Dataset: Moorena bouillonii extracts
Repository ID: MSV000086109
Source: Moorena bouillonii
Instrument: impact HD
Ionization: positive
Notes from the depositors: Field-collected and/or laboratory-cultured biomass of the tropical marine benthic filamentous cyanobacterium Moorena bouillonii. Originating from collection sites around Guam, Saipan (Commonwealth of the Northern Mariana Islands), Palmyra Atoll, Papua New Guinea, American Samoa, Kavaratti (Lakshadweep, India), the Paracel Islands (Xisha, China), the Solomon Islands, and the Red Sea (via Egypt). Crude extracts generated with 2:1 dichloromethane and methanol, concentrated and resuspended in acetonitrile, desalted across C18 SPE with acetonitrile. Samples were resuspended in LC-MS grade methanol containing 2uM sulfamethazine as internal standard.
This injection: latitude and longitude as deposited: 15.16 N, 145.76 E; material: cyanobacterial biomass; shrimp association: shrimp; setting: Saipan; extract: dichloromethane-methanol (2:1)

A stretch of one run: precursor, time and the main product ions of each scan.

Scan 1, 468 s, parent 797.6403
152.0436 49; 276.1799 32; 374.2248 31; 390.2529 29; 403.2830 54; 501.3246 39; 670.5379 183; 671.5425 120; 795.6449 33; 797.6398 999

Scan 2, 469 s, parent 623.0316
331.9451 124; 393.9648 238; 413.9723 134; 415.9655 119; 455.9828 184; 475.9885 199; 477.9850 327; 540.0043 813; 558.0161 250; 623.0324 999

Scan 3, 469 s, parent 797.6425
276.1828 50; 385.2792 19; 403.2899 55; 404.2913 27; 668.5588 19; 670.5387 128; 671.5449 71; 672.5474 24; 728.3494 18; 797.6400 999

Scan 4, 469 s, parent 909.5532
537.2236 256; 555.2371 174; 556.2393 98; 581.2121 145; 587.2601 158; 613.2426 166; 631.2536 999; 632.2539 401; 633.2633 114; 909.5542 759

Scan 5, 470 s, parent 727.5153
555.4324 32; 641.4766 289; 641.6228 43; 642.4802 95; 685.4382 170; 686.4406 72; 687.4396 38; 724.5995 135; 725.5853 85; 727.5143 999

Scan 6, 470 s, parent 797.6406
152.0461 27; 276.1824 62; 374.2216 31; 390.2551 34; 403.2878 48; 404.2845 25; 670.5391 150; 671.5413 58; 795.6243 37; 797.6403 999

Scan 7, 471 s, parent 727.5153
555.4317 31; 641.4780 178; 641.6205 19; 642.4789 83; 643.4886 29; 685.4349 86; 686.4380 51; 724.5994 106; 725.6036 68; 727.5133 999

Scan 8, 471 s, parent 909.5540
537.2241 212; 538.2248 112; 555.2349 222; 581.2158 164; 587.2635 160; 613.2391 174; 631.2537 999; 632.2590 375; 633.2593 108; 909.5536 710

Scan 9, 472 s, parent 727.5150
555.4332 30; 641.4756 208; 641.6301 31; 642.4811 99; 643.4799 33; 685.4403 71; 686.4360 28; 724.5994 72; 725.5889 35; 727.5145 999

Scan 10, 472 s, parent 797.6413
276.1765 38; 374.2234 32; 403.2899 57; 541.4594 23; 670.5399 137; 671.5402 52; 672.5491 25; 794.6128 27; 795.6326 24; 797.6412 999

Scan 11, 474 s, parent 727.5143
555.4352 39; 641.4754 239; 641.6213 20; 642.4783 114; 643.4827 21; 685.4373 140; 686.4414 74; 724.5938 72; 725.5991 45; 727.5142 999

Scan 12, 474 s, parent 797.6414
152.0465 58; 374.2229 36; 390.2484 28; 403.2841 65; 670.5400 177; 671.5396 69; 728.3428 91; 794.6494 29; 795.6307 52; 797.6422 999

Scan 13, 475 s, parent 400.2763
123.0175 13; 164.0851 116; 197.0613 12; 206.0956 10; 248.1169 32; 249.0970 12; 253.1272 18; 364.3125 11; 398.2531 19; 400.2761 999

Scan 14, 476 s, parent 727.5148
641.4768 213; 641.6212 26; 642.4791 82; 643.4851 32; 685.4373 574; 686.4387 217; 687.4459 70; 724.6003 55; 725.6036 41; 727.5155 999

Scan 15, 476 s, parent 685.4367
156.0796 56; 164.0869 114; 248.1140 504; 249.1179 91; 276.1110 599; 277.1144 108; 403.2166 361; 404.2197 85; 530.3209 159; 685.4368 999

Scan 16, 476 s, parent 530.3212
164.0864 387; 248.1138 999; 249.1156 145; 253.1290 146; 263.1493 490; 276.1101 494; 390.2553 846; 403.2174 180; 527.4402 202; 528.4517 347

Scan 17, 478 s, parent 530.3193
164.0851 439; 248.1125 999; 249.1176 170; 253.1306 95; 263.1501 454; 276.1120 551; 390.2540 893; 403.2143 237; 527.4415 330; 528.4488 255

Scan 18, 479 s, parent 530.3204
164.0852 572; 248.1135 694; 249.1174 154; 263.1478 352; 276.1097 675; 390.2535 999; 391.2565 149; 527.4368 190; 528.4484 223; 528.5474 159

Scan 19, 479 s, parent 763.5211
101.0421 999; 102.0461 60; 102.0989 56; 642.6306 44; 706.3584 194; 707.3617 81; 760.5704 56; 760.6265 53; 760.6982 45; 761.5953 68

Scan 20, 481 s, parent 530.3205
164.0850 533; 165.0870 116; 248.1146 999; 249.1160 214; 263.1488 321; 276.1093 366; 390.2541 697; 403.2162 192; 527.4421 172; 528.4509 224

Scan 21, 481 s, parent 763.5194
101.0416 999; 102.0428 32; 706.3640 103; 707.3643 33; 760.6030 40; 760.6920 37; 761.5682 25; 761.6376 39; 761.6924 35; 763.5285 27

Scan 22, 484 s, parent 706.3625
495.2641 74; 551.3278 107; 552.3320 21; 607.3902 83; 608.3953 29; 622.3386 126; 623.3421 40; 663.4531 83; 664.4603 21; 706.3617 999

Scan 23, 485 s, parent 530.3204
164.0855 624; 248.1147 999; 249.1197 153; 263.1500 360; 276.1090 472; 277.1147 114; 390.2539 584; 403.2164 158; 528.4528 146; 530.3170 94

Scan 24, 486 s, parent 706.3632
495.2625 101; 551.3285 136; 552.3284 56; 607.3933 106; 608.3914 42; 622.3416 115; 623.3452 70; 663.4528 104; 664.4559 31; 706.3619 999

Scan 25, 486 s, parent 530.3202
164.0855 554; 248.1136 999; 249.1175 168; 263.1495 314; 276.1096 736; 277.1135 156; 390.2532 753; 391.2592 103; 403.2152 274; 528.4506 236

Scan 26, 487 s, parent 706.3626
495.2633 120; 551.3255 108; 552.3313 38; 607.3903 93; 608.3932 31; 622.3415 96; 623.3445 51; 663.4534 80; 664.4542 36; 706.3623 999

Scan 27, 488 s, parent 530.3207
164.0864 498; 248.1139 999; 249.1143 173; 263.1455 263; 276.1108 554; 390.2539 758; 391.2574 147; 403.2187 204; 528.4591 120; 528.5457 146

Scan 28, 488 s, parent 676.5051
364.3132 999; 365.3182 224; 400.2894 381; 401.2956 132; 402.2904 152; 551.3290 135; 607.3923 97; 640.5278 684; 641.5317 325; 676.5069 205

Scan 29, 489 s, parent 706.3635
495.2596 18; 551.3276 38; 607.3890 19; 622.3406 116; 623.3420 43; 663.4583 22; 703.5709 25; 704.5543 16; 704.6377 35; 706.3624 999

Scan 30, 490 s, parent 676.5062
338.2968 37; 364.3134 999; 365.3168 255; 400.2912 260; 401.2956 54; 402.2899 70; 640.5277 646; 641.5318 275; 642.5344 47; 676.5073 125

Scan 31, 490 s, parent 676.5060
338.2975 38; 364.3131 999; 365.3172 265; 400.2921 196; 401.2956 50; 402.2885 62; 640.5270 595; 641.5313 220; 642.5311 57; 676.5040 70

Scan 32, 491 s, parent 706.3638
329.1440 22; 400.2780 16; 431.2408 47; 622.3416 89; 623.3443 51; 624.3442 22; 703.5248 19; 704.5356 29; 704.6387 42; 706.3632 999

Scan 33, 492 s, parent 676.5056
364.3138 999; 365.3165 263; 366.3190 30; 400.2926 118; 401.2943 33; 402.2886 36; 640.5276 565; 641.5306 232; 642.5330 45; 676.5063 66

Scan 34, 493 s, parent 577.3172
197.0583 42; 507.2715 57; 535.2689 586; 536.2737 223; 537.2762 46; 549.3227 44; 574.5182 45; 575.3995 81; 575.5206 40; 577.3151 999

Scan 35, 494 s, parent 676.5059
364.3133 999; 365.3170 272; 366.3203 26; 400.2896 44; 640.5275 601; 641.5317 238; 642.5359 58; 676.5023 20

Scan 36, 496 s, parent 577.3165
291.1483 28; 507.2725 78; 508.2854 29; 535.2697 573; 536.2722 239; 574.4896 37; 574.5194 57; 575.3016 58; 575.4152 58; 577.3151 999

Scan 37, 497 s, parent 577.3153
507.2742 89; 535.2683 600; 536.2720 193; 537.2742 39; 549.3250 37; 574.5417 60; 575.3018 47; 575.4066 84; 575.4962 32; 577.3151 999

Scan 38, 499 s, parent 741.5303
158.0960 56; 163.0517 47; 655.4933 265; 656.4936 94; 688.5115 53; 738.6061 107; 739.3622 58; 739.5467 55; 739.6417 110; 741.5293 999

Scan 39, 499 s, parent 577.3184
435.2544 36; 507.2697 65; 534.2725 43; 535.2697 588; 536.2722 244; 537.2735 43; 574.4914 38; 575.3201 37; 575.4118 57; 577.3167 999

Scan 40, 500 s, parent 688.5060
120.0152 22; 308.1637 32; 392.1909 258; 393.1934 52; 394.1878 99; 395.1888 21; 685.4360 250; 686.4427 112; 686.5652 22; 688.5065 999

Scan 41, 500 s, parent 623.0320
393.9617 175; 413.9696 133; 415.9668 111; 455.9826 194; 475.9891 157; 477.9856 360; 540.0035 957; 541.0051 91; 558.0159 235; 623.0319 999

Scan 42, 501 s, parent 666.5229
121.0748 290; 163.1292 152; 191.1609 275; 219.1577 819; 250.2016 999; 251.2074 170; 380.2118 803; 416.1874 295; 564.4879 186; 666.5286 155

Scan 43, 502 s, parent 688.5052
120.0165 28; 138.0288 11; 308.1634 18; 392.1901 271; 393.1932 70; 394.1878 89; 395.1911 13; 685.4352 126; 686.4419 76; 688.5062 999

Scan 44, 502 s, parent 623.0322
331.9450 89; 393.9648 178; 413.9720 101; 415.9690 101; 455.9841 160; 475.9891 157; 477.9847 262; 540.0034 696; 558.0153 235; 623.0324 999

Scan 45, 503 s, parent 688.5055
120.0153 23; 124.9949 9; 308.1654 17; 392.1895 281; 393.1940 56; 394.1871 82; 395.1909 18; 685.4383 97; 686.4426 53; 688.5059 999

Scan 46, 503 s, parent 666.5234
109.0737 141; 121.0746 316; 128.0807 136; 191.1607 177; 219.1579 768; 250.2016 999; 251.2048 156; 380.2078 340; 416.1850 171; 564.4880 212

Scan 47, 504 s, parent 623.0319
393.9637 153; 413.9694 103; 415.9669 127; 455.9822 150; 475.9905 170; 477.9861 304; 540.0036 753; 541.0068 98; 558.0152 254; 623.0322 999

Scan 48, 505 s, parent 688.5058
120.0151 25; 308.1662 20; 356.2122 8; 392.1901 281; 393.1935 52; 394.1886 84; 395.1903 18; 685.4360 57; 686.4408 33; 688.5055 999

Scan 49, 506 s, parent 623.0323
331.9451 92; 393.9652 129; 415.9657 87; 455.9824 122; 475.9898 112; 477.9859 325; 540.0040 747; 541.0067 106; 558.0166 247; 623.0312 999

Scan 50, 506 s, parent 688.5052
120.0153 23; 308.1645 18; 356.2104 9; 392.1902 258; 393.1932 62; 394.1876 90; 395.1921 16; 685.4384 45; 686.4405 24; 688.5056 999

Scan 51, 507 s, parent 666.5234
107.0572 147; 109.0730 144; 121.0750 213; 163.0908 122; 191.1605 202; 219.1578 696; 250.2027 999; 251.2061 149; 380.2083 152; 564.4881 158

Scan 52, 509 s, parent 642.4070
568.4564 51; 604.4311 999; 605.4334 386; 606.4282 523; 607.4333 150; 608.4372 65; 639.5383 100; 640.4097 526; 640.5160 160; 642.4046 331

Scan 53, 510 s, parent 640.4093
105.0400 35; 604.4310 999; 605.4332 399; 606.4313 366; 607.4306 112; 608.4291 32; 637.5394 690; 638.5422 340; 638.6592 29; 640.4094 343

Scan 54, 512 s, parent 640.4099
380.2105 29; 562.4154 39; 568.4506 38; 604.4301 999; 605.4344 357; 606.4321 378; 607.4313 97; 637.5384 916; 638.5417 548; 640.4071 430

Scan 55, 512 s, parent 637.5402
239.0729 63; 604.4316 699; 605.4360 155; 606.4266 112; 634.3991 48; 634.5566 87; 635.3198 30; 635.4139 37; 635.5660 53; 637.5383 999

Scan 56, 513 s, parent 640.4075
123.0148 40; 181.0649 30; 604.4304 937; 605.4324 390; 606.4305 306; 607.4327 122; 637.5385 999; 638.5412 486; 638.6576 27; 640.4083 407

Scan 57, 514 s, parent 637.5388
239.0742 31; 562.4206 29; 604.4301 682; 605.4352 198; 606.4277 120; 634.4109 48; 634.5581 56; 635.4120 44; 635.5582 50; 637.5374 999

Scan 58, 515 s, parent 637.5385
366.1794 25; 604.4315 511; 605.4336 127; 606.4304 75; 634.4028 62; 634.5480 38; 635.3217 29; 635.4075 27; 635.5530 46; 637.5385 999

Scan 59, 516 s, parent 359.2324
191.0512 48; 359.2323 999

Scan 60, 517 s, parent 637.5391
239.0690 33; 283.2533 43; 366.1795 28; 604.4307 473; 605.4338 113; 606.4337 71; 634.4070 26; 634.5558 61; 635.5438 45; 637.5376 999

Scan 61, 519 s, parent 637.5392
239.0751 55; 479.2734 34; 604.4315 598; 605.4339 127; 606.4361 81; 634.4012 68; 634.5512 67; 635.3177 35; 635.5544 69; 637.5386 999

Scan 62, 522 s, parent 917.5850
551.2615 426; 552.2664 330; 579.2589 387; 580.2648 163; 607.2573 248; 639.2816 846; 640.2841 336; 885.5539 456; 886.5573 182; 917.5799 999

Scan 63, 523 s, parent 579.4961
105.0417 23; 507.2659 35; 535.2659 275; 536.2700 151; 576.4790 22; 576.5493 53; 577.3156 428; 577.4859 27; 577.5562 42; 579.4955 999

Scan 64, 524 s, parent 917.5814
551.2631 176; 552.2741 265; 579.2567 267; 580.2686 124; 607.2519 191; 639.2850 631; 640.2837 274; 885.5612 378; 886.5563 221; 917.5826 999

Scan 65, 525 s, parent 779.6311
276.1858 45; 374.2249 78; 403.2866 151; 404.2924 54; 501.3291 86; 502.3346 49; 652.5276 177; 653.5301 81; 721.5395 38; 779.6299 999

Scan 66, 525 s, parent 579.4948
223.0763 33; 507.2785 37; 535.2672 353; 536.2726 126; 537.2748 43; 576.4135 37; 576.5501 91; 577.3147 448; 577.5496 91; 579.4956 999

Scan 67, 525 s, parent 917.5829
551.2651 341; 552.2708 302; 579.2591 364; 580.2653 175; 607.2548 238; 639.2823 840; 640.2849 333; 885.5557 358; 886.5519 224; 917.5828 999

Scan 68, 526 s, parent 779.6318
276.1810 90; 374.2245 85; 403.2890 143; 501.3277 60; 502.3263 23; 652.5291 185; 653.5293 71; 776.6345 26; 777.6429 28; 779.6296 999

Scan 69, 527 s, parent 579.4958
507.2725 60; 535.2674 238; 536.2708 133; 537.2757 37; 576.4798 21; 576.5496 83; 577.3154 442; 577.4360 25; 577.5510 70; 579.4944 999

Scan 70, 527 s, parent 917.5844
551.2650 329; 552.2734 193; 579.2590 414; 580.2634 202; 607.2574 300; 639.2830 839; 640.2816 324; 885.5586 411; 886.5563 225; 917.5802 999

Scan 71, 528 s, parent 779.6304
204.0818 30; 276.1795 125; 374.2236 61; 403.2893 98; 404.2893 49; 413.2682 32; 501.3257 62; 652.5271 200; 653.5294 101; 779.6299 999

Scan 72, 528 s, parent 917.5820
551.2646 317; 552.2691 270; 579.2582 374; 580.2596 188; 607.2560 315; 639.2814 791; 640.2861 361; 885.5564 382; 886.5640 240; 917.5838 999

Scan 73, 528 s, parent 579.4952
137.0328 64; 237.0970 46; 291.1435 53; 535.2662 566; 536.2697 181; 549.3275 59; 576.5543 237; 577.3149 999; 577.5566 90; 579.4944 960

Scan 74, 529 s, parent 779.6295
192.1168 35; 276.1805 129; 374.2242 103; 402.2766 31; 403.2888 161; 404.2833 36; 501.3289 120; 652.5258 221; 653.5381 97; 779.6320 999

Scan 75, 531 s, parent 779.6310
258.1330 38; 276.1831 124; 374.2215 134; 403.2871 211; 501.3285 106; 652.5255 252; 653.5308 106; 776.6552 44; 777.6531 29; 779.6304 999

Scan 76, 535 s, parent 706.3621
364.3130 102; 365.3151 50; 587.5038 71; 622.3477 78; 623.3421 70; 703.4664 49; 703.5116 49; 704.5585 59; 704.6323 104; 706.3633 999

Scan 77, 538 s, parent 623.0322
393.9649 188; 413.9709 137; 415.9699 115; 455.9842 175; 475.9884 162; 477.9865 258; 540.0048 791; 558.0146 255; 620.5403 119; 623.0322 999

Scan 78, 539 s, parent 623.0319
331.9440 96; 393.9630 132; 413.9709 107; 455.9834 135; 475.9875 193; 477.9863 220; 540.0039 845; 558.0155 262; 620.5370 99; 623.0308 999

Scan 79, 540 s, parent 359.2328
100.0807 48; 357.1950 56; 359.2314 999

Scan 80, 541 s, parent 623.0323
393.9636 202; 413.9705 151; 415.9683 141; 455.9843 187; 475.9904 156; 477.9858 409; 540.0032 922; 541.0073 131; 558.0156 271; 623.0314 999

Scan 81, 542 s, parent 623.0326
393.9623 176; 413.9690 99; 455.9835 114; 475.9912 165; 477.9850 293; 540.0041 755; 541.0101 99; 558.0156 275; 620.5314 124; 623.0317 999

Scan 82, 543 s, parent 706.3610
226.9416 27; 400.2750 27; 431.2423 28; 588.5017 28; 622.3378 108; 623.3425 32; 703.5774 42; 703.6456 29; 704.6321 124; 706.3629 999

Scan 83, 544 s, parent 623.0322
331.9429 113; 393.9643 163; 415.9691 103; 455.9825 148; 475.9908 210; 477.9854 329; 540.0050 753; 541.0072 112; 558.0148 256; 623.0310 999

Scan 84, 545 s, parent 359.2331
90.9460 62; 153.0680 54; 197.0600 55; 359.2309 999

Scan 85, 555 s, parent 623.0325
393.9636 189; 413.9707 110; 415.9671 87; 455.9827 165; 475.9894 182; 477.9853 292; 540.0048 834; 541.0080 104; 558.0142 272; 623.0323 999

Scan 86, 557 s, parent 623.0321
393.9637 225; 413.9728 124; 415.9665 135; 455.9834 189; 475.9901 214; 477.9864 349; 540.0045 874; 541.0061 128; 558.0154 303; 623.0317 999

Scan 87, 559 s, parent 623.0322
393.9632 166; 413.9701 98; 415.9656 111; 455.9828 153; 475.9901 177; 477.9856 287; 540.0040 779; 541.0080 80; 558.0146 251; 623.0312 999

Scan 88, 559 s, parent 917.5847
552.2721 146; 565.2440 184; 579.2585 410; 580.2609 238; 607.2537 351; 639.2830 802; 640.2848 344; 885.5541 449; 886.5581 299; 917.5845 999

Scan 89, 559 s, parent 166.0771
83.0287 141; 107.0317 57; 123.0650 66; 124.0612 999; 125.0570 131; 134.0734 32; 148.0697 33; 149.0487 58

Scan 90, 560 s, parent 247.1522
80.9164 54; 83.0288 47; 107.0325 100; 124.0613 999; 125.0641 78; 147.0679 54; 148.0631 269; 165.0935 119; 187.0786 40

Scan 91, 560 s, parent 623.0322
331.9445 101; 393.9649 191; 413.9706 117; 415.9667 106; 455.9829 134; 475.9911 152; 477.9862 304; 540.0041 816; 558.0153 257; 623.0317 999

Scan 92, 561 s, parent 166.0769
83.0290 250; 106.0383 46; 107.0328 81; 121.0476 43; 122.0531 48; 123.0657 99; 124.0606 999; 125.0587 121; 148.0645 98; 164.0574 45

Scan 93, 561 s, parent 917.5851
565.2408 183; 579.2579 423; 580.2645 186; 607.2526 279; 608.2540 129; 639.2812 889; 640.2843 310; 885.5571 504; 886.5578 339; 917.5840 999

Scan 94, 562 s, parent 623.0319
331.9446 104; 393.9641 180; 413.9707 140; 415.9673 132; 455.9826 191; 475.9894 204; 477.9858 339; 540.0041 881; 558.0151 310; 623.0320 999

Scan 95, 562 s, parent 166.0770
65.9981 39; 83.0286 67; 107.0326 128; 123.0648 142; 124.0607 999; 125.0444 52; 125.0632 111; 148.0636 78; 149.0494 32; 166.0762 48

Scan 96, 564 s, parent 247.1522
83.0289 22; 107.0322 80; 124.0607 999; 125.0578 22; 148.0640 283; 149.0557 43; 165.0925 128; 189.0934 45

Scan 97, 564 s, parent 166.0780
83.0281 186; 94.0361 45; 107.0326 197; 109.0481 105; 120.0563 46; 123.0630 153; 124.0612 999; 125.0588 153; 148.0643 135; 166.0753 48

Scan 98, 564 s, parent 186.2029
74.0626 122; 104.0229 57; 130.0377 82; 148.0655 52; 169.0622 42; 172.0620 50; 186.2025 999

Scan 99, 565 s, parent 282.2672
69.0361 69; 83.0536 116; 97.0732 92; 100.0835 109; 145.0783 62; 238.2427 86; 240.2531 999; 241.1059 65; 241.2565 220; 282.2679 237

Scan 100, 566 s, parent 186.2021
72.0485 48; 74.0635 141; 86.0655 45; 107.0319 52; 117.0279 49; 148.0650 92; 172.0663 50; 186.2021 999
